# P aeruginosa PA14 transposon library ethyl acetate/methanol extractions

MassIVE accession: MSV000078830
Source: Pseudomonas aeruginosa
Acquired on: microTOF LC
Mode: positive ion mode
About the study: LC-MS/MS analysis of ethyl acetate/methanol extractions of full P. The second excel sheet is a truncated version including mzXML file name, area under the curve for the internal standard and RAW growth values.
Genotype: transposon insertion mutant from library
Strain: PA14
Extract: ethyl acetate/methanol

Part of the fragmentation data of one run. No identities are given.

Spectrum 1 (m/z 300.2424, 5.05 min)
159.069 [3238],
160.074 [429],
168.082 [449],
172.076 [3479],
173.081 [881],
184.077 [3720],
185.082 [1926],
186.088 [838],
198.093 [227],
298.219 [9999]

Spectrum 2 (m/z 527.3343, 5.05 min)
71.053 [654],
153.128 [558],
158.991 [692],
169.048 [2057],
170.051 [673],
170.109 [692],
187.055 [2038],
189.012 [596],
196.079 [596],
211.130 [9999],
212.129 [2096],
227.099 [635],
229.140 [596],
258.138 [596],
266.292 [519],
281.127 [500],
286.172 [596],
329.157 [750],
357.189 [6268],
358.184 [769],
363.241 [519],
381.259 [9999],
382.265 [3038],
383.272 [1116],
411.209 [577],
423.275 [577],
483.402 [539],
525.295 [750]

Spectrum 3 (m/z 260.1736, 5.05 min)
130.080 [1240],
141.059 [853],
144.042 [891],
146.058 [2093],
147.069 [1783],
148.071 [853],
159.067 [1356],
161.047 [1395],
162.052 [1434],
175.063 [9999],
176.069 [1356],
177.079 [1085],
184.085 [1046],
186.055 [2635],
187.059 [1434],
188.073 [3294],
190.074 [968],
200.098 [891],
202.091 [1163],
203.093 [736],
258.146 [3100]

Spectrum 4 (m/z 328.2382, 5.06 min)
95.048 [663],
120.042 [909],
143.072 [590],
158.060 [1204],
159.069 [6093],
160.073 [1450],
172.078 [3955],
173.079 [1572],
174.063 [762],
175.065 [1793],
185.081 [712],
186.084 [590],
187.098 [688],
192.021 [663],
198.083 [909],
199.095 [786],
200.108 [639],
212.111 [762],
214.121 [1254],
216.107 [1056],
228.105 [712],
230.125 [614],
242.162 [639],
268.167 [639],
311.228 [663],
312.201 [1081],
325.230 [1548],
326.249 [9999]

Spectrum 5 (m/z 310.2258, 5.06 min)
64.952 [1999],
98.978 [455],
115.055 [569],
130.063 [618],
146.067 [796],
158.062 [1854],
159.068 [9999],
160.074 [1870],
172.078 [7250],
173.084 [1675],
174.058 [911],
175.066 [1057],
176.063 [536],
183.066 [1333],
184.076 [1610],
185.079 [585],
186.092 [1284],
188.069 [1805],
196.083 [601],
198.089 [1675],
199.062 [1301],
201.073 [845],
207.055 [455],
210.097 [504],
212.074 [553],
215.120 [488],
225.115 [455],
227.089 [862]

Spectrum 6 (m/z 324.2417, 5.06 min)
118.027 [994],
129.069 [1111],
130.063 [1023],
146.035 [1433],
158.052 [1549],
159.067 [1579],
160.076 [906],
162.076 [877],
163.019 [1023],
172.077 [6462],
173.082 [1053],
175.066 [702],
182.102 [760],
184.076 [5847],
185.086 [585],
186.106 [760],
188.067 [965],
190.037 [1491],
192.021 [760],
196.070 [760],
198.091 [9999],
199.097 [3276],
209.086 [672],
210.100 [906],
211.100 [1023],
225.115 [848],
238.112 [936],
255.972 [1170]

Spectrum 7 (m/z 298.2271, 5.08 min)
158.063 [272],
159.068 [3643],
160.075 [520],
168.083 [555],
172.077 [3888],
173.083 [477],
184.077 [9999],
185.083 [4421],
186.091 [1457],
198.094 [817],
200.104 [208]

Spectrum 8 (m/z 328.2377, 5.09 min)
125.103 [337],
146.054 [496],
153.131 [337],
156.095 [298],
159.067 [2522],
160.074 [387],
162.055 [705],
172.077 [1957],
173.082 [2324],
174.060 [367],
175.064 [1013],
177.062 [318],
182.059 [298],
183.066 [486],
184.065 [586],
190.031 [318],
198.090 [755],
200.104 [457],
212.111 [467],
214.121 [615],
215.055 [387],
216.103 [308],
231.113 [417],
254.170 [477],
256.166 [288],
271.192 [288],
325.234 [973],
326.247 [9999]

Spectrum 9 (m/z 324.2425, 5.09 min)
119.033 [1197],
123.115 [1368],
146.023 [1581],
147.026 [1495],
159.068 [9187],
160.075 [3162],
162.085 [1068],
171.075 [1025],
172.075 [9999],
173.083 [1624],
177.037 [1368],
178.034 [1752],
184.073 [6069],
185.084 [5213],
186.086 [2307],
188.076 [1068],
190.031 [3204],
191.042 [1452],
197.071 [1025],
198.091 [6621],
199.099 [6366],
200.110 [2137],
210.088 [1239],
224.106 [1495],
240.143 [1154],
242.162 [1025],
256.169 [1197],
258.189 [1325]

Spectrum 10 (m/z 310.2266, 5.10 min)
146.061 [1849],
149.143 [1986],
159.069 [9999],
160.078 [2738],
162.799 [1849],
172.074 [8424],
173.086 [1849],
174.057 [6504],
174.948 [2329],
175.058 [3698],
182.128 [2465],
183.066 [2191],
184.085 [1780],
185.080 [1712],
186.061 [2944],
188.073 [3628],
196.070 [2397],
197.089 [1644],
198.092 [5822],
199.069 [2054],
200.087 [2808],
202.095 [1849],
210.092 [6850],
213.082 [2054],
222.094 [1712],
226.112 [3698],
256.166 [1644],
258.179 [1849]

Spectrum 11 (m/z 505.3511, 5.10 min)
93.067 [237],
95.086 [578],
97.064 [1223],
109.094 [298],
111.118 [773],
115.077 [450],
135.116 [2878],
136.122 [262],
153.128 [9999],
154.131 [1010],
171.139 [5820],
172.143 [505],
189.153 [353]

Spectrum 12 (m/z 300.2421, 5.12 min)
159.069 [4359],
160.073 [710],
168.083 [424],
172.077 [3687],
173.082 [746],
184.077 [5234],
185.083 [2751],
186.090 [917],
198.092 [354],
214.123 [348],
298.219 [9999]

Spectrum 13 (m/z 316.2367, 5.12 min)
94.063 [270],
130.068 [295],
146.062 [1217],
158.062 [1086],
159.067 [3560],
160.071 [866],
162.056 [1167],
163.060 [340],
172.076 [1431],
173.080 [576],
174.056 [971],
175.063 [2718],
176.070 [380],
183.070 [465],
184.078 [661],
185.085 [436],
186.085 [1852],
188.073 [1402],
192.055 [325],
198.094 [1752],
199.099 [275],
202.081 [260],
212.109 [260],
214.119 [420],
254.152 [390],
296.190 [340],
298.213 [556],
314.212 [9999]

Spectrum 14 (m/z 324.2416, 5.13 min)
143.080 [734],
147.003 [633],
158.061 [1190],
159.069 [7135],
160.077 [2810],
168.079 [1317],
170.060 [810],
171.017 [886],
172.076 [9999],
173.087 [2329],
174.048 [759],
183.006 [709],
183.069 [6378],
184.075 [6558],
185.078 [3264],
186.088 [1088],
187.823 [683],
190.042 [734],
198.090 [8174],
199.094 [2405],
200.102 [785],
210.093 [1671],
211.104 [785],
212.111 [683],
224.113 [734],
225.117 [1949],
226.126 [658],
228.109 [911]

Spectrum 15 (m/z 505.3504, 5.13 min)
69.069 [380],
81.072 [273],
93.070 [389],
95.086 [385],
97.065 [273],
107.086 [327],
109.107 [242],
111.116 [313],
125.136 [264],
135.117 [2080],
136.119 [595],
153.129 [9999],
154.132 [608],
171.139 [5590],
172.143 [935]

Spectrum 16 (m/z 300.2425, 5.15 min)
130.066 [287],
146.060 [223],
158.061 [513],
159.069 [7708],
160.074 [1086],
168.081 [776],
172.076 [6374],
173.081 [1695],
174.088 [311],
184.076 [4916],
185.083 [2880],
186.090 [1313],
187.091 [214],
198.092 [592],
298.218 [9999]

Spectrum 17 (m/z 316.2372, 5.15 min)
130.064 [305],
145.046 [639],
146.061 [691],
147.070 [750],
156.088 [349],
158.063 [1568],
159.069 [7654],
160.076 [1538],
162.057 [1724],
172.078 [3261],
173.085 [735],
174.054 [535],
175.063 [3923],
176.072 [557],
183.065 [631],
184.078 [1367],
185.085 [572],
186.091 [2890],
187.096 [520],
188.074 [1679],
189.077 [1181],
198.094 [2556],
199.098 [409],
200.111 [520],
214.119 [773],
254.148 [416],
309.320 [312],
314.212 [9999]

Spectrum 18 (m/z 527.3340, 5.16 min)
135.128 [460],
151.049 [380],
169.049 [2805],
187.055 [1363],
203.094 [476],
211.133 [6561],
212.130 [1078],
213.134 [587],
216.094 [507],
227.100 [555],
270.192 [650],
271.256 [523],
299.104 [571],
305.120 [428],
339.177 [396],
344.350 [729],
355.215 [396],
357.189 [9335],
358.192 [1141],
375.097 [777],
381.262 [9999],
382.152 [539],
382.271 [2108],
397.221 [476],
423.266 [460],
425.206 [507],
426.206 [396],
508.944 [602]

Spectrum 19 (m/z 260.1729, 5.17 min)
132.070 [428],
146.059 [1198],
147.070 [1141],
158.053 [385],
159.072 [799],
167.815 [285],
175.064 [4235],
176.068 [528],
177.063 [428],
182.963 [314],
188.070 [1141],
189.080 [756],
199.090 [414],
204.103 [528],
258.152 [1041],
260.169 [9999]

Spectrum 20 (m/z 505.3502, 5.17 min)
69.069 [298],
81.070 [273],
83.081 [205],
95.089 [439],
97.067 [1112],
107.088 [781],
111.115 [541],
130.129 [210],
135.119 [3108],
136.122 [420],
153.128 [9999],
154.130 [1810],
155.124 [200],
171.139 [7035],
172.143 [717],
189.151 [536],
259.116 [254]

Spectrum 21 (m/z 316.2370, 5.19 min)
130.064 [405],
144.043 [1720],
146.059 [607],
147.066 [748],
158.060 [1467],
159.068 [9480],
160.073 [820],
162.055 [3339],
172.076 [1973],
173.111 [526],
174.053 [759],
175.063 [4868],
176.068 [981],
177.046 [455],
184.078 [1052],
186.093 [1983],
187.094 [344],
188.073 [2488],
189.077 [729],
192.075 [425],
198.089 [1204],
203.085 [354],
214.129 [506],
245.108 [455],
260.057 [364],
282.187 [374],
298.215 [992],
314.214 [9999]

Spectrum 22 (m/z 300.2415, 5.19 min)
86.057 [390],
132.048 [420],
156.080 [660],
158.061 [615],
159.069 [6731],
160.073 [1274],
169.089 [615],
171.029 [510],
172.078 [6282],
173.086 [1095],
174.056 [585],
175.061 [765],
176.072 [465],
177.046 [495],
184.079 [4498],
184.187 [405],
185.084 [1289],
186.060 [1829],
188.074 [839],
198.095 [600],
199.076 [495],
202.087 [360],
212.093 [405],
228.138 [600],
242.123 [360],
270.193 [495],
282.273 [405],
298.218 [9999]

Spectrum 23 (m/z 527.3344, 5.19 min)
85.031 [540],
129.048 [477],
135.113 [874],
153.124 [413],
169.047 [366],
187.058 [890],
209.087 [874],
211.059 [397],
211.131 [8841],
212.138 [1431],
224.113 [540],
227.205 [731],
228.109 [429],
241.013 [525],
253.155 [477],
282.283 [477],
311.128 [461],
341.128 [366],
357.190 [8412],
358.192 [2241],
359.196 [540],
366.184 [493],
381.263 [9999],
382.271 [970],
383.230 [382],
411.213 [397],
439.853 [525],
493.802 [397]

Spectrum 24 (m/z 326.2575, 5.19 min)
120.044 [428],
130.107 [327],
145.054 [436],
158.061 [405],
159.070 [3417],
160.073 [1323],
168.079 [467],
172.076 [7139],
173.080 [2468],
175.064 [638],
177.046 [716],
183.070 [724],
184.075 [2787],
185.082 [1986],
186.092 [1027],
190.032 [849],
196.072 [950],
198.092 [3245],
199.099 [1745],
206.029 [288],
210.095 [335],
212.112 [825],
214.118 [358],
224.114 [343],
238.152 [288],
256.176 [280],
310.207 [374],
324.233 [9999]

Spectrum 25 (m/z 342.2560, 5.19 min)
107.090 [1070],
146.061 [2140],
158.061 [2287],
159.068 [9999],
160.075 [2399],
162.061 [1845],
172.078 [5276],
173.080 [1623],
183.084 [1070],
184.079 [5425],
185.085 [3431],
186.089 [1549],
188.077 [1771],
197.080 [1513],
198.098 [2213],
214.088 [1070],
215.083 [1402],
225.116 [1328],
230.121 [1144],
240.143 [2140],
242.113 [1328],
244.133 [1734],
252.147 [1365],
254.150 [1070],
291.699 [1476],
324.232 [3358],
325.241 [1586],
340.228 [7712]

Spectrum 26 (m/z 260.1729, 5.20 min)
91.040 [548],
125.075 [987],
131.073 [768],
146.056 [1162],
147.070 [2237],
158.053 [724],
160.071 [878],
162.056 [856],
175.061 [9999],
176.073 [1228],
186.054 [2062],
188.072 [1097],
189.074 [724],
202.091 [614],
214.150 [614],
258.152 [1031]

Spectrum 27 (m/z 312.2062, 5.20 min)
95.080 [1479],
107.090 [1479],
139.000 [1938],
144.046 [2040],
146.060 [6988],
158.045 [1938],
159.070 [2704],
162.058 [2806],
170.110 [1734],
172.077 [2040],
173.082 [1530],
174.057 [1684],
175.066 [5611],
177.054 [1326],
184.071 [3264],
186.054 [4336],
187.954 [1786],
188.072 [9999],
189.092 [2806],
199.075 [2194],
202.087 [1734],
207.799 [1173],
214.117 [1224],
227.095 [1224],
240.109 [1377],
244.130 [2704],
272.205 [1479],
298.223 [1684]

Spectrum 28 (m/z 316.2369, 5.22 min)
97.101 [460],
120.051 [460],
132.045 [483],
144.046 [702],
146.063 [748],
147.067 [1047],
158.064 [759],
159.068 [9999],
160.071 [2554],
162.056 [989],
163.058 [437],
172.075 [2520],
173.080 [1047],
174.054 [863],
175.063 [2462],
176.067 [978],
177.080 [403],
184.075 [713],
186.091 [3383],
187.087 [1139],
188.073 [3037],
200.108 [863],
202.088 [414],
214.128 [529],
228.130 [426],
256.177 [633],
298.219 [656],
314.212 [7132]

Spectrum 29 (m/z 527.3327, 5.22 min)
114.987 [533],
167.081 [551],
169.048 [1029],
177.012 [588],
182.998 [404],
187.063 [386],
188.987 [588],
203.031 [367],
211.131 [9999],
212.140 [423],
242.153 [404],
245.118 [514],
247.198 [404],
269.109 [496],
270.192 [478],
272.199 [716],
339.177 [551],
348.086 [643],
357.194 [6579],
358.199 [1048],
368.155 [367],
381.261 [5144],
381.689 [404],
382.269 [3124],
409.194 [478],
411.208 [1268],
412.210 [441],
423.264 [441]

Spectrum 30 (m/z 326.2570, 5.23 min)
140.070 [215],
156.086 [209],
159.070 [3049],
160.074 [1214],
161.083 [325],
172.077 [6581],
173.083 [1884],
174.082 [282],
175.059 [202],
183.072 [245],
184.076 [2208],
185.085 [1417],
186.091 [448],
196.080 [313],
198.092 [4415],
199.099 [454],
200.104 [436],
202.087 [215],
210.091 [423],
213.116 [245],
214.131 [730],
215.130 [258],
224.103 [313],
225.122 [276],
233.114 [215],
238.116 [233],
324.235 [9999]

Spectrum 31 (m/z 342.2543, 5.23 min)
132.034 [1231],
157.045 [1461],
158.061 [1806],
159.066 [9999],
160.070 [5381],
162.055 [2153],
170.060 [1231],
172.077 [9342],
182.068 [1384],
183.071 [1231],
184.078 [4229],
185.082 [2269],
186.062 [3961],
188.072 [1731],
196.079 [3730],
198.096 [1999],
200.108 [1500],
201.110 [2153],
210.097 [2691],
216.104 [1731],
223.150 [1345],
228.135 [1538],
238.122 [1384],
242.153 [2153],
252.133 [1345],
258.139 [1500],
324.234 [5036],
340.229 [7573]

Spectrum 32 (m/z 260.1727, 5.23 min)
146.058 [1697],
147.069 [1605],
158.069 [917],
159.056 [826],
161.056 [963],
162.054 [1193],
174.061 [1468],
175.063 [9999],
176.077 [1651],
177.070 [1239],
180.078 [1284],
186.049 [2385],
188.072 [3669],
189.078 [1147],
200.081 [963],
201.092 [1193]

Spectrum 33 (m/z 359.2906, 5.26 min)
69.071 [695],
79.057 [1057],
81.072 [1088],
83.087 [1540],
84.088 [695],
85.072 [634],
87.083 [936],
94.082 [846],
95.086 [2507],
97.065 [1571],
101.063 [665],
105.048 [906],
107.085 [2085],
108.088 [876],
109.104 [1027],
111.093 [453],
119.055 [574],
129.055 [755],
135.116 [5375],
143.103 [936],
153.128 [9999],
154.128 [2206],
171.138 [3535],
216.113 [1329]

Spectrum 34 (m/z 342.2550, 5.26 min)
130.061 [1333],
133.061 [1333],
135.120 [967],
144.073 [1133],
158.063 [4599],
159.069 [5566],
162.061 [1000],
165.798 [1333],
172.078 [9999],
173.092 [1100],
175.075 [1033],
183.064 [967],
184.084 [1733],
185.017 [1333],
185.080 [1000],
186.093 [1100],
189.084 [967],
196.078 [1534],
198.100 [1333],
200.107 [2000],
201.102 [1267],
213.107 [1133],
226.121 [2100],
244.143 [2134],
254.151 [967],
324.235 [1933],
325.226 [1000],
340.229 [3965]

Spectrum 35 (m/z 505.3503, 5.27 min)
69.072 [252],
83.084 [361],
93.071 [391],
97.067 [1144],
101.063 [290],
107.086 [619],
109.106 [287],
112.117 [233],
135.118 [3598],
136.123 [638],
153.129 [9999],
154.131 [1084],
171.139 [5888],
172.140 [523],
189.151 [246]

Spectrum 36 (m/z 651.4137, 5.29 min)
101.069 [559],
112.121 [950],
115.083 [726],
125.096 [586],
130.129 [1061],
135.117 [2290],
136.122 [782],
153.055 [670],
153.128 [8715],
154.131 [1006],
171.137 [9999],
172.143 [2262],
177.088 [838],
190.145 [726],
193.083 [698],
213.078 [838],
229.112 [531],
239.096 [2066],
257.085 [922],
258.098 [698],
293.130 [866],
294.121 [643],
314.171 [726],
341.270 [670],
359.269 [1620],
368.008 [531],
560.138 [586],
649.466 [1340]

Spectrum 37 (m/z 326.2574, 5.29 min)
145.054 [523],
158.061 [266],
159.070 [3813],
160.072 [1243],
168.079 [602],
172.076 [8139],
173.083 [1821],
174.061 [291],
183.068 [656],
184.077 [2649],
185.081 [2230],
186.092 [804],
190.031 [271],
197.084 [355],
198.093 [2768],
199.098 [1249],
212.104 [607],
214.119 [370],
226.121 [217],
256.175 [257],
324.234 [9999]

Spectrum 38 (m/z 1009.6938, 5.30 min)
135.118 [592],
147.069 [258],
153.129 [5888],
154.132 [355],
171.140 [9999],
172.141 [1050],
189.150 [3330],
190.154 [335],
239.095 [536],
257.104 [495],
275.117 [525],
293.125 [879],
294.126 [216],
341.270 [1307],
342.277 [229],
359.279 [2176],
360.289 [288]

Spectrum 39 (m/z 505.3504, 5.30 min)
83.084 [425],
95.086 [555],
97.064 [548],
109.102 [220],
110.105 [337],
111.112 [670],
135.117 [2210],
136.119 [401],
153.129 [9999],
154.132 [1284],
171.139 [4729],
172.141 [504],
189.149 [276]

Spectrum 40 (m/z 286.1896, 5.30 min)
111.030 [498],
129.055 [603],
146.058 [1282],
147.072 [1493],
148.094 [482],
158.053 [437],
159.072 [950],
172.077 [362],
174.054 [1357],
175.063 [5111],
176.067 [482],
178.082 [347],
184.069 [362],
186.058 [9999],
187.060 [739],
188.071 [2111],
189.081 [1462],
190.084 [543],
193.119 [392],
197.089 [362],
200.072 [528],
201.070 [859],
202.082 [905],
203.094 [437],
214.089 [437],
216.094 [347],
218.782 [392],
227.744 [513]

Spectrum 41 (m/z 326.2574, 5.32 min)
129.077 [214],
145.058 [463],
146.056 [297],
158.058 [432],
159.069 [3781],
160.074 [1260],
162.055 [224],
172.078 [9999],
173.083 [3878],
175.065 [260],
183.073 [375],
184.077 [2073],
185.083 [1359],
186.090 [1676],
196.072 [281],
198.091 [3775],
199.098 [1124],
200.105 [495],
210.094 [292],
212.111 [286],
213.112 [240],
214.120 [427],
238.132 [234],
254.150 [271],
324.231 [7401]

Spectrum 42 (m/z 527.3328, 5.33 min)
149.026 [932],
159.064 [712],
162.060 [685],
169.047 [2246],
187.059 [685],
211.131 [8138],
212.130 [1069],
246.056 [740],
270.187 [1616],
294.941 [576],
301.125 [712],
327.124 [1069],
341.116 [548],
346.244 [822],
351.112 [1014],
357.184 [7620],
358.192 [822],
359.184 [548],
381.259 [9999],
382.262 [3289],
386.189 [658],
387.179 [658],
416.237 [548],
453.282 [630],
463.338 [849]

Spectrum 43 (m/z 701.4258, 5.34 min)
127.036 [1243],
153.061 [710],
187.064 [799],
198.146 [1035],
199.180 [769],
209.087 [829],
211.130 [1686],
229.053 [1095],
245.027 [858],
315.108 [9999],
316.107 [1390],
332.147 [651],
333.127 [740],
357.266 [799],
385.225 [1035],
399.195 [651],
404.244 [1273],
409.293 [9616],
410.293 [1332],
411.285 [710],
415.198 [681],
424.260 [858],
490.591 [769],
503.241 [2219],
504.246 [740],
531.289 [1390],
555.344 [3818],
556.360 [918]

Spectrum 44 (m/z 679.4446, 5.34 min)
71.047 [519],
83.050 [886],
85.026 [1617],
97.066 [508],
111.071 [838],
135.119 [2927],
148.071 [673],
153.128 [8027],
154.138 [803],
163.150 [5454],
164.150 [1476],
171.067 [944],
171.137 [6542],
172.143 [661],
181.158 [9999],
182.159 [696],
189.151 [661],
195.063 [649],
199.173 [7050],
200.174 [1204],
201.073 [791],
213.076 [850],
217.192 [531],
239.092 [2456],
257.103 [1653],
275.111 [2290],
293.129 [626],
369.293 [567]

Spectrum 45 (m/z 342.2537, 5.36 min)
91.058 [972],
156.048 [1284],
157.092 [1250],
158.057 [1493],
159.068 [9999],
160.075 [1631],
162.056 [2500],
172.082 [3922],
174.089 [972],
175.060 [5485],
176.069 [1597],
183.075 [1840],
184.076 [2153],
186.091 [1840],
187.098 [1284],
188.073 [1423],
198.094 [1840],
211.094 [1910],
220.103 [1111],
226.120 [1493],
242.102 [1146],
244.135 [1840],
296.222 [1076],
299.236 [1111],
301.124 [1562],
324.232 [2361],
326.237 [1215],
340.224 [4928]

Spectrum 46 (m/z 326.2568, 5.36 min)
95.061 [665],
121.038 [1052],
128.058 [692],
146.030 [720],
154.998 [665],
159.068 [3987],
160.038 [914],
162.060 [914],
168.079 [886],
172.076 [9999],
173.085 [1274],
175.066 [692],
176.071 [554],
180.047 [942],
184.070 [1745],
185.086 [831],
186.033 [526],
187.094 [803],
188.067 [1357],
190.035 [665],
193.030 [609],
198.083 [775],
200.116 [609],
206.029 [554],
211.089 [609],
242.146 [775],
270.185 [665],
324.238 [2132]

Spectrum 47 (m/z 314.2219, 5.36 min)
132.070 [869],
134.070 [753],
146.059 [2057],
147.058 [1101],
154.063 [985],
159.065 [3565],
160.070 [869],
161.047 [927],
170.109 [782],
174.051 [1912],
175.062 [9999],
176.067 [1739],
184.072 [1536],
185.085 [1246],
186.060 [2231],
187.063 [1477],
188.067 [8025],
189.074 [1536],
200.071 [869],
202.089 [1362],
203.093 [782],
225.048 [840],
260.060 [840],
270.185 [869],
272.190 [956],
273.180 [869],
274.699 [1101],
312.219 [4086]

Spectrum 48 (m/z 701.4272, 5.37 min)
135.112 [854],
153.060 [909],
163.157 [744],
169.043 [991],
187.063 [881],
211.137 [1432],
217.163 [771],
239.087 [909],
239.171 [578],
315.107 [7738],
317.137 [578],
333.121 [798],
357.181 [1459],
385.216 [798],
386.213 [661],
389.175 [606],
409.291 [9999],
410.295 [2754],
503.240 [2065],
504.243 [1046],
519.334 [771],
531.289 [1570],
532.297 [634],
541.454 [881],
555.344 [4296],
556.206 [661],
556.350 [1762],
572.300 [744]

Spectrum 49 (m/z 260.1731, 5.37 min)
146.057 [597],
159.048 [620],
162.056 [620],
174.788 [506],
175.061 [9999],
176.064 [2529],
178.073 [988],
184.094 [666],
186.055 [1333],
188.070 [1103],
200.197 [529],
258.148 [597]

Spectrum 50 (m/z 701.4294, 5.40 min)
163.149 [1127],
169.055 [1021],
171.059 [422],
173.015 [581],
181.157 [599],
201.001 [493],
211.131 [2059],
229.087 [528],
239.164 [1725],
304.941 [475],
315.104 [6265],
316.107 [1021],
317.099 [599],
333.118 [1654],
334.112 [1144],
341.905 [634],
343.250 [722],
357.189 [405],
385.224 [774],
389.339 [599],
409.290 [9999],
410.304 [1531],
503.248 [2447],
504.260 [510],
505.251 [792],
531.277 [687],
555.346 [2887],
556.363 [1109]

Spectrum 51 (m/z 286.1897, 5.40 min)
129.069 [597],
130.067 [597],
142.068 [380],
146.065 [850],
147.069 [543],
159.066 [1103],
160.038 [452],
162.056 [579],
174.053 [1935],
175.064 [4973],
176.069 [850],
183.066 [344],
184.077 [814],
185.077 [543],
185.880 [434],
186.056 [9999],
187.052 [1610],
188.071 [2821],
189.083 [380],
196.061 [488],
198.092 [633],
199.067 [452],
200.076 [1465],
202.091 [778],
203.087 [1230],
218.113 [506],
226.120 [669],
241.151 [597]
